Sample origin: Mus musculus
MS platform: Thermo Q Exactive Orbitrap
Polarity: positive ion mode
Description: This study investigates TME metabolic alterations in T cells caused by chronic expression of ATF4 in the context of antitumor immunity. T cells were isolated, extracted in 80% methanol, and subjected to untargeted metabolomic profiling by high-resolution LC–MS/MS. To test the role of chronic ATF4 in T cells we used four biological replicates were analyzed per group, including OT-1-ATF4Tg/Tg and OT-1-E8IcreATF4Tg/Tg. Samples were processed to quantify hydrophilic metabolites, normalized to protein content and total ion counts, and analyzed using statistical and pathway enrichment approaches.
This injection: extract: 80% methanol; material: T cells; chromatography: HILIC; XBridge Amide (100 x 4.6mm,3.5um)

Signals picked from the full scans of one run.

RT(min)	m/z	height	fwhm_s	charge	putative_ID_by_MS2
3.82	703.5736	3.7e6	8	1
3.82	312.3623	2.4e6	5	1
3.82	256.2999	2.2e6	7	1
3.82	298.3467	1.8e6	7	1
3.82	251.1278	1.7e6	13	1
3.82	230.2479	1.2e6	7	-
3.82	270.3155	9.8e5	7	-
3.82	585.3744	9.8e5	7	1
3.82	328.3208	9.2e5	7	1
3.82	354.4093	8.0e5	5	1
3.82	326.3779	6.7e5	7	-
3.82	272.2584	6.7e5	7	-
3.85	132.1019	4.7e7	8	-
3.85	496.3399	4.0e6	7	1
3.85	344.2276	1.8e6	13	-
3.85	309.1266	1.8e6	8	-
3.85	522.3558	1.6e6	7	1
3.85	524.3717	1.5e6	7	1
3.85	244.1907	1.0e6	7	-
3.85	530.2881	9.8e5	7	-
3.85	432.2800	9.7e5	8	-
3.85	476.3066	8.0e5	8	-
3.85	494.3244	7.3e5	7	-
3.85	837.5292	6.4e5	7	-
3.85	482.3606	6.4e5	7	-
3.85	790.5589	5.8e5	10	1
3.85	316.1753	5.8e5	8	-
3.87	81.0447	3.0e6	15	-
3.87	321.1306	6.9e5	30	-
3.90	256.1753	7.2e5	38	-
3.93	365.1568	8.4e5	23	1
4.07	173.1284	1.5e6	93	-
4.12	118.0862	1.2e7	15	-	C5H12NO2+
4.12	79.9897	1.9e6	52	-
4.12	64.0159	1.1e6	157	-
4.12	298.0964	6.3e5	32	1	5'-methylthioadenosine, C11H15N5O3S [M+H]+
4.15	277.1045	5.8e5	47	-
4.20	132.1019	6.0e7	22	-
4.20	83.0603	8.0e6	20	-
4.20	95.0603	9.2e5	8	-
4.23	150.0583	1.7e6	126	-	Methionine, C5H11NO2S [M+H]+
4.23	123.0552	1.3e6	25	1	C6H6N2O [M+H]+
4.23	122.0812	1.1e6	116	-
4.23	125.0709	6.8e5	33	1
4.26	124.0869	8.9e5	50	-
4.29	132.1018	6.2e7	7	1
4.29	166.0861	6.9e6	84	-	C9H11NO2 [M+H]+
4.29	81.0447	3.6e6	23	-
4.40	132.1018	5.6e7	78	-	C6H14NO2+
4.40	95.0603	1.1e6	14	-
4.43	136.9400	9.1e5	37	-
4.46	86.0963	2.3e6	7	-
4.49	123.0552	1.2e6	43	-	C6H6N2O [M+H]+
4.57	86.0963	2.2e6	9	-
4.66	83.0603	7.9e6	27	-
4.66	136.9400	1.1e6	19	-
4.83	136.9400	1.2e6	12	-
4.86	81.0447	3.8e6	36	-
4.86	86.0963	2.1e6	29	-
4.86	122.0811	1.2e6	36	-
4.86	95.0603	1.2e6	44	-
4.94	83.0603	8.5e6	15	-
4.94	81.0447	4.0e6	20	-
5.03	393.1725	7.5e6	46	1
5.05	136.9400	1.2e6	14	-
5.11	83.0603	8.0e6	7	-
5.17	122.0811	1.2e6	10	-
5.20	205.1544	1.9e6	32	1
5.20	150.0582	1.6e6	20	-	Methionine, C5H11NO2S [M+H]+
5.31	284.3307	8.2e5	9	1
5.37	83.0603	7.8e6	29	-
5.37	150.0582	1.5e6	8	-	Methionine, C5H11NO2S [M+H]+
5.39	81.0448	3.4e6	10	-
5.51	86.0963	2.2e6	32	-
5.54	130.0863	7.1e5	371	-
5.59	122.0811	1.3e6	32	-
5.62	72.0808	9.1e5	20	-
5.62	230.1396	6.3e5	104	1
5.65	208.1541	1.6e6	41	1
5.65	125.0709	6.4e5	29	-
5.68	116.0706	6.9e5	24	-	C5H10NO2+
5.70	146.1650	2.1e6	19	-	spermidine, C7H19N3 [M+H]+
5.70	79.9896	2.0e6	19	-
5.76	150.0581	1.7e6	25	-	Methionine, C5H11NO2S [M+H]+
5.82	136.9400	1.5e6	41	-
5.85	146.1650	2.4e6	9	1	spermidine, C7H19N3 [M+H]+
5.85	120.9662	9.0e5	105	-
5.88	221.1694	1.9e6	7	2
5.88	105.0423	8.7e5	156	-
5.88	441.3315	7.7e5	7	1
5.90	81.0447	3.5e6	27	-
5.90	86.0963	2.3e6	17	-
5.93	122.0811	1.3e6	37	1
5.93	341.2943	9.6e5	7	1
5.96	86.0964	2.3e6	10	-
5.96	130.1591	1.4e6	7	1
5.99	132.1018	6.0e7	65	-	C6H14NO2+
5.99	166.0861	7.1e6	48	-	C9H11NO2 [M+H]+
6.07	79.9897	1.8e6	12	-
6.07	150.0582	1.7e6	14	-	Methionine, C5H11NO2S [M+H]+
6.07	190.1435	1.1e6	25	1
6.07	214.1910	9.9e5	7	1
6.07	125.0709	6.8e5	37	1
6.13	81.0447	2.9e6	10	-
6.13	378.3331	9.7e5	7	1
6.16	95.0603	8.6e5	22	-
6.19	124.0869	2.4e6	58	1
6.22	200.1642	8.0e5	10	1
6.24	118.0862	1.3e7	155	-	C5H12NO2+
6.24	86.0963	2.3e6	31	-
6.27	171.1489	2.3e7	22	1
6.33	166.0861	6.8e6	15	-	C9H11NO2 [M+H]+
6.44	172.1522	2.1e6	9	-
6.50	166.0861	6.7e6	25	-	C9H11NO2 [M+H]+
6.50	83.0603	6.1e6	29	-
6.50	150.0582	1.8e6	32	-	Methionine, C5H11NO2S [M+H]+
6.53	114.0662	9.5e5	19	1
6.55	300.2773	6.1e6	7	2
6.55	599.5475	1.1e6	7	1
6.58	202.1800	6.8e6	10	1
6.81	133.1052	2.8e6	10	-
6.87	713.0649	5.1e6	24	1
6.87	711.0679	4.4e6	24	1
6.87	717.0590	2.3e6	24	1
6.87	709.0709	2.1e6	24	1
6.87	179.0404	1.2e6	25	-
6.87	177.0434	1.2e6	25	-
6.87	173.1283	8.0e5	44	-
6.89	130.0499	1.4e6	37	1
6.89	95.0603	6.0e5	10	-
7.04	83.0603	6.2e6	27	-
7.04	81.0447	2.5e6	34	-
7.06	95.0603	7.7e5	279	-
7.09	124.0869	1.5e6	51	-
7.09	84.0807	6.0e5	381	-
7.12	302.1956	2.3e6	17	1
7.18	353.1158	8.5e5	12	1
7.18	335.1052	6.5e5	10	1
7.26	150.1123	4.2e6	10	1
7.26	220.1177	8.2e5	8	1	pantothenic acid, C9H17NO5 [M+H]+
7.29	232.1540	3.4e6	20	1
7.32	86.0964	2.5e6	63	-
7.43	181.0282	7.7e5	42	1
7.43	112.8957	6.3e5	37	-
7.46	136.9400	1.7e6	37	1
7.46	120.9662	8.7e5	24	-
7.49	79.9897	2.5e6	32	-
7.49	239.2114	7.1e5	12	1
7.51	100.1120	5.8e5	14	1
7.57	166.0861	8.2e6	209	-	C9H11NO2 [M+H]+
7.60	86.0964	2.5e6	12	-
7.66	81.0447	2.2e6	12	-
7.77	146.1650	1.0e7	29	1	spermidine, C7H19N3 [M+H]+
7.77	79.9897	2.6e6	86	-
7.77	203.2228	8.3e5	36	-
7.88	132.1018	7.0e7	279	1	C6H14NO2+
7.88	133.1050	4.7e6	269	-
7.88	86.0963	2.9e6	17	-
7.88	259.2383	1.9e6	8	2
7.91	158.1538	1.5e7	8	1
7.91	146.1650	7.6e6	24	-	spermidine, C7H19N3 [M+H]+
7.91	218.1384	1.1e6	17	1
7.91	309.2642	7.2e5	7	2
7.94	83.0603	5.0e6	15	-
7.94	255.2063	1.2e6	8	1
8.02	199.1803	8.3e6	8	1
8.02	122.0963	7.1e5	15	1	C8H12N+
8.05	185.1646	6.2e7	8	1
8.05	158.1174	6.2e5	18	1
8.08	302.2433	3.1e6	10	1
8.11	74.0964	2.5e6	5	1
8.11	176.1644	7.6e5	8	1
8.16	122.0811	9.6e5	76	-
8.19	150.0582	2.8e6	95	1	Methionine, C5H11NO2S [M+H]+
8.19	162.0759	7.7e5	20	1
8.19	74.0600	6.4e5	165	-
8.22	118.0862	2.6e7	61	1	C5H12NO2+
8.22	119.0896	1.3e6	42	-
8.22	156.0420	1.0e6	17	1
8.22	140.0681	6.2e5	15	1
8.27	146.1650	6.7e6	7	-	spermidine, C7H19N3 [M+H]+
8.30	176.1392	5.0e6	19	1
8.30	134.1173	3.1e6	7	1
8.30	150.0582	2.3e6	7	-	Methionine, C5H11NO2S [M+H]+
8.30	122.0811	9.7e5	8	-
8.30	198.2088	7.0e5	14	2
8.30	215.1751	6.8e5	10	1
8.33	173.1646	5.4e6	5	-
8.36	290.2433	8.4e5	8	1
8.39	173.1646	1.5e7	7	1
8.44	258.1696	9.4e5	17	1
8.47	86.0963	2.5e6	10	-
8.47	74.0964	6.2e5	62	-
8.50	185.1646	6.7e6	12	1
8.50	72.0808	1.0e6	199	-
8.50	146.0810	1.0e6	171	-	C6H12NO3+
8.50	182.0810	6.7e5	20	1	C9H12NO3+
8.53	143.0484	4.2e6	10	-
8.58	239.1056	1.5e7	8	1
8.58	146.1650	1.2e7	32	-	spermidine, C7H19N3 [M+H]+
